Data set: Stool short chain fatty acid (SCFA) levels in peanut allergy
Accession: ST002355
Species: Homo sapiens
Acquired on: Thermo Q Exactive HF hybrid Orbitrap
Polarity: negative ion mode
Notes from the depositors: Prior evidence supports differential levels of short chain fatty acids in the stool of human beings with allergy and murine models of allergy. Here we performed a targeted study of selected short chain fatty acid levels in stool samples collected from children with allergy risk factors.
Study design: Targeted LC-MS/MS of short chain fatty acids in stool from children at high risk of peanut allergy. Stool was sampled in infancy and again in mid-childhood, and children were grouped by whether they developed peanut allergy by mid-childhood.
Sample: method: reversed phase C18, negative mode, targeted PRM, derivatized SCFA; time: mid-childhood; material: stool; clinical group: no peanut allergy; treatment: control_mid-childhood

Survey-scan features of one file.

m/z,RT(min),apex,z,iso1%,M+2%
162.998,8.70,6.8e3,-,-,-
207.984,8.70,6.1e3,-,-,-
423.009,8.70,6.0e3,-,-,-
190.993,8.70,1.2e4,-,-,-
237.925,8.70,1.1e4,-,-,-
183.007,8.70,7.2e3,-,-,-
155.931,8.70,6.1e3,-,-,-
377.045,8.70,7.3e3,-,-,-
324.859,8.70,6.5e3,-,-,-
198.093,8.71,2.1e4,-,-,-
164.996,8.71,8.1e3,-,-,-
297.017,8.71,7.0e3,-,-,-
229.901,8.71,5.8e3,-,-,-
195.005,8.71,6.2e3,-,-,-
345.018,8.72,7.6e3,-,-,-
362.942,8.72,6.9e3,-,-,-
230.909,8.72,6.5e3,-,-,-
170.987,8.73,1.3e4,-,-,-
386.119,8.73,1.1e4,-,-,-
203.013,8.73,1.7e4,-,-,-
186.929,8.74,6.9e3,-,-,-
233.024,8.74,6.5e3,-,-,-
425.026,8.74,6.3e3,-,-,-
186.998,8.74,6.2e3,-,-,-
194.057,8.74,6.1e3,-,-,-
324.017,8.74,9.0e3,-,-,-
228.964,8.74,6.6e3,-,-,-
355.004,8.74,8.7e3,-,-,-
333.899,8.74,8.2e3,-,-,-
249.964,8.74,6.6e3,-,-,-
207.878,8.74,6.2e3,-,-,-
280.094,8.75,2.2e4,-,-,-
235.861,8.75,1.9e4,-,-,-
226.901,8.75,8.8e3,-,-,-
174.997,8.75,1.2e4,-,-,-
221.903,8.75,6.8e3,-,-,-
201.054,8.76,7.0e3,-,-,-
349.029,8.76,6.9e3,-,-,-
375.029,8.76,6.5e3,-,-,-
268.986,8.76,2.9e4,-,-,-
154.918,8.76,7.6e3,-,-,-
208.073,8.77,8.1e3,-,-,-
200.919,8.77,6.8e3,-,-,-
261.893,8.77,6.4e3,-,-,-
385.012,8.77,6.1e3,-,-,-
477.039,8.77,5.9e3,-,-,-
405.001,8.77,6.6e3,-,-,-
409.051,8.77,6.1e3,-,-,-
333.055,8.78,5.9e3,-,-,-
249.016,8.78,5.9e3,-,-,-
235.991,8.78,2.0e4,-,-,-
187.941,8.78,7.2e3,-,-,-
207.984,8.78,6.1e3,-,-,-
267.848,8.78,1.8e4,-,-,-
322.887,8.78,7.3e3,-,-,-
259.856,8.78,6.4e3,-,-,-
278.990,8.79,7.8e3,-,-,-
352.873,8.79,6.7e3,-,-,-
217.009,8.79,6.6e3,-,-,-
184.895,8.79,6.5e3,-,-,-
170.987,8.79,1.7e4,-,-,-
361.777,8.79,1.6e4,-,-,-
365.772,8.79,1.4e4,-,-,-
192.890,8.79,7.5e3,-,-,-
181.009,8.79,6.6e3,-,-,-
251.011,8.79,6.2e3,-,-,-
363.774,8.80,2.6e4,-,-,-
167.974,8.80,7.7e3,-,-,-
171.066,8.80,7.2e3,-,-,-
327.992,8.80,6.4e3,-,-,-
267.873,8.80,2.5e4,-,-,-
174.997,8.80,8.0e3,-,-,-
470.205,8.81,1.3e4,-,-,-
197.808,8.81,2.6e4,-,-,-
170.987,8.81,1.6e4,-,-,-
325.013,8.81,7.8e3,-,-,-
222.911,8.81,7.4e3,-,-,-
284.981,8.81,5.9e3,-,-,-
245.022,8.81,5.8e3,-,-,-
219.045,8.81,1.8e4,-,-,-
181.976,8.81,1.1e4,-,-,-
491.073,8.81,8.4e3,-,-,-
219.862,8.81,8.2e3,-,-,-
207.878,8.81,6.6e3,-,-,-
183.007,8.81,6.5e3,-,-,-
235.851,8.81,6.1e3,-,-,-
170.833,8.82,1.7e4,-,-,-
195.005,8.82,8.4e3,-,-,-
310.997,8.82,8.1e3,-,-,-
277.185,8.82,7.6e3,-,-,-
459.012,8.82,5.8e3,-,-,-
184.895,8.82,6.0e3,-,-,-
166.907,8.83,8.4e3,-,-,-
379.041,8.83,7.1e3,-,-,-
170.987,8.83,1.5e4,-,-,-
221.903,8.83,6.7e3,-,-,-
306.983,8.84,1.6e4,-,-,-
180.899,8.84,8.5e3,-,-,-
219.845,8.84,7.7e3,-,-,-
329.043,8.84,7.6e3,-,-,-
